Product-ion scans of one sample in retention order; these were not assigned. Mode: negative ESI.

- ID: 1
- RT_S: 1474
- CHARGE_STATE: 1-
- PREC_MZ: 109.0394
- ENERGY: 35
[54.4310,100%]
[63.0990,85%]
[67.0176,79%]
[84.3280,95%]
[85.7582,86%]
[100.2421,99%]

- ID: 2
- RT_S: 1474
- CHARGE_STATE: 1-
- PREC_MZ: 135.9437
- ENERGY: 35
[78.9039,1%]
[109.9406,100%]
[135.9437,67%]

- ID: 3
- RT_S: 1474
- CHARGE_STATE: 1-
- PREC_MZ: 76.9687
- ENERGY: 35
[59.9659,1%]
[76.9686,100%]

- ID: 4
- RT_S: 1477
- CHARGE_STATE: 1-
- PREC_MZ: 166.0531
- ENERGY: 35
[79.9559,34%]
[80.9639,3%]
[166.0531,100%]

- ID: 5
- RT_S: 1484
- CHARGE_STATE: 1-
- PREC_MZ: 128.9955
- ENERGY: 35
[58.9925,75%]
[68.9944,60%]
[85.0281,12%]
[108.0291,5%]
[128.9956,100%]

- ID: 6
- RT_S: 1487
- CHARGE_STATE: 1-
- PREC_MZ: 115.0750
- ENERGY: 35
[59.0127,4%]
[71.0124,30%]
[71.0489,20%]
[115.0750,100%]

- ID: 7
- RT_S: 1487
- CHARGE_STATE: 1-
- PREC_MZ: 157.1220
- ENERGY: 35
[59.0125,1%]
[113.0593,9%]
[119.0272,1%]
[157.1222,100%]

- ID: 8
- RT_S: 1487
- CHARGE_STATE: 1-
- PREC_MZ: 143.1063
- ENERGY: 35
[59.0123,2%]
[76.0370,2%]
[97.0645,4%]
[99.0438,15%]
[99.0801,3%]
[100.9247,4%]
[102.8899,2%]
[143.1064,100%]

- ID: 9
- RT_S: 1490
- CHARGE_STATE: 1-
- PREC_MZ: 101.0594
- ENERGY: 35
[56.3110,70%]
[63.2373,92%]
[71.1901,94%]
[85.8636,100%]
[91.3831,89%]
[92.5330,79%]

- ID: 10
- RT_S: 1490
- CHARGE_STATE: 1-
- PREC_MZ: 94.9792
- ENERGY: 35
[76.9686,100%]
[94.9792,86%]

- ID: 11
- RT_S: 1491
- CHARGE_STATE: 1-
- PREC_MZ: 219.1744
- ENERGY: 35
[219.1129,3%]
[219.1745,100%]
[219.1967,1%]

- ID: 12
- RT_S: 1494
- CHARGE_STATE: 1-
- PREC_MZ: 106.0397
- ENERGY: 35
[64.0179,14%]
[65.0131,11%]
[77.0623,4%]
[106.0397,100%]

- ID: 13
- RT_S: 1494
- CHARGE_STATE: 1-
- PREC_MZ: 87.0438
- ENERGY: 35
[51.9476,3%]
[52.9758,3%]
[55.0161,3%]
[58.0337,4%]
[59.9858,3%]
[69.0459,3%]
[71.9761,4%]
[82.9384,4%]
[87.0438,100%]

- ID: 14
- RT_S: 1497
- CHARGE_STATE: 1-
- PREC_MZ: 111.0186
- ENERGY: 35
[65.0387,14%]
[66.0964,12%]
[111.0187,100%]

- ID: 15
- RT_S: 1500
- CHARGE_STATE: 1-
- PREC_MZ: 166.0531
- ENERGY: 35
[79.9559,34%]
[80.9637,2%]
[166.0531,100%]

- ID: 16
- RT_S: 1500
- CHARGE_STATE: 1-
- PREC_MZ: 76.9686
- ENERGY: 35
[59.9660,1%]
[76.9687,100%]

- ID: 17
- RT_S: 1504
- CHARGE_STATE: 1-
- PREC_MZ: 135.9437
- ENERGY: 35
[109.9406,100%]
[118.9078,2%]
[135.9437,72%]

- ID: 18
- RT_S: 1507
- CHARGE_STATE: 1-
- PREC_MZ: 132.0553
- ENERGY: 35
[65.0131,7%]
[90.9205,8%]
[106.0400,12%]
[115.9193,100%]

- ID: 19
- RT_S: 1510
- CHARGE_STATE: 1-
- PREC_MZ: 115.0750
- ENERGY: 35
[50.9369,3%]
[55.9749,4%]
[71.0125,29%]
[71.0487,18%]
[115.0751,100%]

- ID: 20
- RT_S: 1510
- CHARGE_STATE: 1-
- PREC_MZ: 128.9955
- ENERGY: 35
[58.9925,76%]
[68.9943,63%]
[83.0486,6%]
[85.0280,9%]
[111.0437,6%]
[128.9956,100%]

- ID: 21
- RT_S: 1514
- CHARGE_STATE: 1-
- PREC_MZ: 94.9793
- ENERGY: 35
[76.9686,100%]
[94.9792,90%]

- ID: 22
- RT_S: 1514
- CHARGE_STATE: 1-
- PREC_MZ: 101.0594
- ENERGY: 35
[56.9945,2%]
[60.9919,1%]
[75.9354,1%]
[101.0594,100%]

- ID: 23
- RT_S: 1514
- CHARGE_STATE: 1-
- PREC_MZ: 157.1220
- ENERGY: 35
[109.1136,1%]
[113.0592,9%]
[113.0956,2%]
[129.0542,2%]
[133.1273,1%]
[157.1222,100%]

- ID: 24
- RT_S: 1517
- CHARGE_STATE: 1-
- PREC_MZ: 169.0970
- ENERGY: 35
[62.0172,2%]
[65.9969,2%]
[71.0124,6%]
[121.1133,2%]
[125.0959,5%]
[140.0704,2%]
[160.1490,2%]
[169.0971,100%]

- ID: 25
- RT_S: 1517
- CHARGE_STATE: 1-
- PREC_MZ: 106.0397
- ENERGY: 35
[64.0179,10%]
[65.0132,14%]
[81.9638,2%]
[106.0397,100%]

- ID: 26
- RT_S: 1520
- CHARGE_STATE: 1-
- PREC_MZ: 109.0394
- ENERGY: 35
[56.7774,81%]
[88.8006,93%]
[91.1864,100%]
[94.8607,84%]
[102.7722,92%]
[106.6664,100%]

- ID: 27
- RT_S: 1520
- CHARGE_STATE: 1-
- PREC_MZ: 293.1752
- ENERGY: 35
[71.0123,7%]
[94.0193,3%]
[192.1131,6%]
[193.1574,8%]
[205.7772,4%]
[207.1381,5%]
[220.1459,59%]
[221.1539,100%]
[235.1344,6%]
[236.1046,91%]

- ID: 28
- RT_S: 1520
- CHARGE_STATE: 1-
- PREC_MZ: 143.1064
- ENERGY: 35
[68.8783,2%]
[97.0648,2%]
[99.0439,16%]
[99.0803,2%]
[100.9246,6%]
[127.9285,3%]
[143.1064,100%]

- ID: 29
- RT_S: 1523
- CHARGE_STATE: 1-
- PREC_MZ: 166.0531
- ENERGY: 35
[79.9559,35%]
[80.9638,3%]
[166.0531,100%]

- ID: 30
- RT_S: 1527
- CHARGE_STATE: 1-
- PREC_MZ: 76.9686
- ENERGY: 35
[59.9658,1%]
[76.9687,100%]

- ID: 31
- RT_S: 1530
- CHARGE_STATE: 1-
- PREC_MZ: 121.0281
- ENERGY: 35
[50.0029,4%]
[79.9560,46%]
[87.9606,6%]
[93.0334,19%]
[94.9915,20%]
[121.0283,100%]

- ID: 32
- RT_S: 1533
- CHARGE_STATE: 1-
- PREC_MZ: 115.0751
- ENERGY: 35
[71.0124,30%]
[71.0488,25%]
[73.0395,5%]
[97.0276,8%]
[115.0750,100%]

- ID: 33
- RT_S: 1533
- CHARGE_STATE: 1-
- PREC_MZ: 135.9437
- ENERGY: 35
[104.1143,2%]
[109.9406,100%]
[135.9437,69%]

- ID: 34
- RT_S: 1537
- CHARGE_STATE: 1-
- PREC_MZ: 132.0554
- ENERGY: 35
[58.5396,8%]
[112.9844,13%]
[115.0022,10%]
[115.9193,100%]

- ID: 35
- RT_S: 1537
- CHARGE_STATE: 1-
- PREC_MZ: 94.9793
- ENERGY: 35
[76.9686,100%]
[94.9792,92%]

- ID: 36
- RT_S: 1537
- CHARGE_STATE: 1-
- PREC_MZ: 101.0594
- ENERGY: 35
[56.9944,1%]
[60.9919,1%]
[101.0594,100%]

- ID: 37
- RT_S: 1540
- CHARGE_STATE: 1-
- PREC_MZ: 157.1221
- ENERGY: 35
[113.0596,12%]
[113.0962,2%]
[128.0701,2%]
[130.0399,2%]
[134.9724,2%]
[157.1221,100%]

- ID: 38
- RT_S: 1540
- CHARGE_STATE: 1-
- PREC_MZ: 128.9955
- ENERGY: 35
[51.0118,3%]
[54.9972,4%]
[58.9925,68%]
[68.9944,61%]
[83.0489,8%]
[84.0050,5%]
[85.0281,9%]
[111.0437,6%]
[128.9955,100%]

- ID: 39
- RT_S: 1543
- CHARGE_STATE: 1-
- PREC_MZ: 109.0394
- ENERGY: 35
[50.7920,86%]
[51.3073,100%]
[56.7798,91%]

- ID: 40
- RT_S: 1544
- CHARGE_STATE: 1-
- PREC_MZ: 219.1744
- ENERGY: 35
[51.0084,1%]
[219.1746,100%]

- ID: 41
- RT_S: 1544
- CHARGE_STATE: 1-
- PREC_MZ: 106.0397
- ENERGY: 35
[64.0179,7%]
[65.0131,10%]
[73.0663,3%]
[106.0397,100%]

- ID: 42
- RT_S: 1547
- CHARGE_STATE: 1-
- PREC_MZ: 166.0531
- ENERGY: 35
[79.9559,36%]
[80.9638,2%]
[166.0531,100%]

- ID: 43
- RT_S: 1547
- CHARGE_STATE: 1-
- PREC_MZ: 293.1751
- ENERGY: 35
[71.0125,8%]
[192.1139,6%]
[193.1585,12%]
[220.1462,52%]
[221.1539,100%]
[235.1342,6%]
[236.1046,90%]

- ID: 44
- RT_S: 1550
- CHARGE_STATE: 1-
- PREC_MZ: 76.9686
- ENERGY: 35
[59.9658,1%]
[76.9687,100%]

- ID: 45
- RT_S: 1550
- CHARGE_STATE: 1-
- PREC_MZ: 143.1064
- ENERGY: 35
[90.0646,2%]
[99.0439,14%]
[99.0801,2%]
[100.9247,3%]
[115.0388,3%]
[143.1064,100%]

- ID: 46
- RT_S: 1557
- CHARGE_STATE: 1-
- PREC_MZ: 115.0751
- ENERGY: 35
[71.0124,20%]
[71.0488,20%]
[74.0067,3%]
[115.0750,100%]

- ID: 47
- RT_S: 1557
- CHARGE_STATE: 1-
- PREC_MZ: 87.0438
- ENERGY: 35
[52.6491,5%]
[53.6739,4%]
[58.1404,4%]
[65.4055,4%]
[87.0437,100%]

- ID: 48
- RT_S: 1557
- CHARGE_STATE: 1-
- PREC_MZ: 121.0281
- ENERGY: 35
[79.9560,56%]
[93.0331,23%]
[94.9916,21%]
[121.0282,100%]

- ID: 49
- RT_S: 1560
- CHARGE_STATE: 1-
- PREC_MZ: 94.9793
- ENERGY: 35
[76.9686,100%]
[94.9792,91%]

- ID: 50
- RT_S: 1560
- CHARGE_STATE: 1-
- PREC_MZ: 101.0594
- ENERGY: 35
[52.9070,1%]
[56.9944,2%]
[76.9931,1%]
[101.0594,100%]

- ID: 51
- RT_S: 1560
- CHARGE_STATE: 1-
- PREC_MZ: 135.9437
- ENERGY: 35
[58.0467,2%]
[109.9407,100%]
[135.9437,97%]

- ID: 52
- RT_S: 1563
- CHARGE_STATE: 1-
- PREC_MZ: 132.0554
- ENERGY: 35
[68.9943,16%]
[109.7134,12%]
[112.5661,10%]
[115.9194,100%]

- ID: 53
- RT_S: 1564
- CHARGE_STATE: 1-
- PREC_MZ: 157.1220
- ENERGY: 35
[113.0596,9%]
[129.0544,2%]
[130.0394,3%]
[134.9714,1%]
[157.1222,100%]

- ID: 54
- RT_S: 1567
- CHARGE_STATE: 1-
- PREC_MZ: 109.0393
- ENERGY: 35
[53.1064,65%]
[56.3971,90%]
[66.3490,66%]
[91.1857,100%]
[102.5336,87%]
[107.5190,85%]

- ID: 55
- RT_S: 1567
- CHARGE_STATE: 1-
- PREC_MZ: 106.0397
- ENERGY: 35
[64.0179,8%]
[65.0131,13%]
[106.0397,100%]

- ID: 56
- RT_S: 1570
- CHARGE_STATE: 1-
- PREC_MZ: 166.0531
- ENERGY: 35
[79.9559,34%]
[80.9638,3%]
[166.0531,100%]

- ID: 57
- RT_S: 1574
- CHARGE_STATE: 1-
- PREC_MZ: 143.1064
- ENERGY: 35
[51.0741,2%]
[72.0554,2%]
[78.9987,3%]
[99.0439,16%]
[100.9243,4%]
[125.0595,4%]
[143.1064,100%]

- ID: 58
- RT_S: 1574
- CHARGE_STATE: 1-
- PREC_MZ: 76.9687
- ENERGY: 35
[59.9658,1%]
[76.9686,100%]

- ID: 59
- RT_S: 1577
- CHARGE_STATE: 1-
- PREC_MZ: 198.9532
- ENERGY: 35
[102.1197,6%]
[109.0643,7%]
[119.0161,6%]
[123.9721,7%]
[128.9957,16%]
[178.9643,7%]
[180.9426,33%]
[198.9531,100%]

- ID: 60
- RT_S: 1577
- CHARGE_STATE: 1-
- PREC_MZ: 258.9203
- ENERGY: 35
[196.1139,9%]
[214.9129,74%]
[240.9092,50%]
[258.9199,100%]

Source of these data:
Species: Mus musculus
MS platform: Thermo Q Exactive Orbitrap
Sample: method: HILIC, polarity switching, 13C-glucose tracing; material: placenta; genotype: wild type; chromatography: HILIC; SeQuant ZIC-HILIC (150 x 2.1mm,5um)
Title: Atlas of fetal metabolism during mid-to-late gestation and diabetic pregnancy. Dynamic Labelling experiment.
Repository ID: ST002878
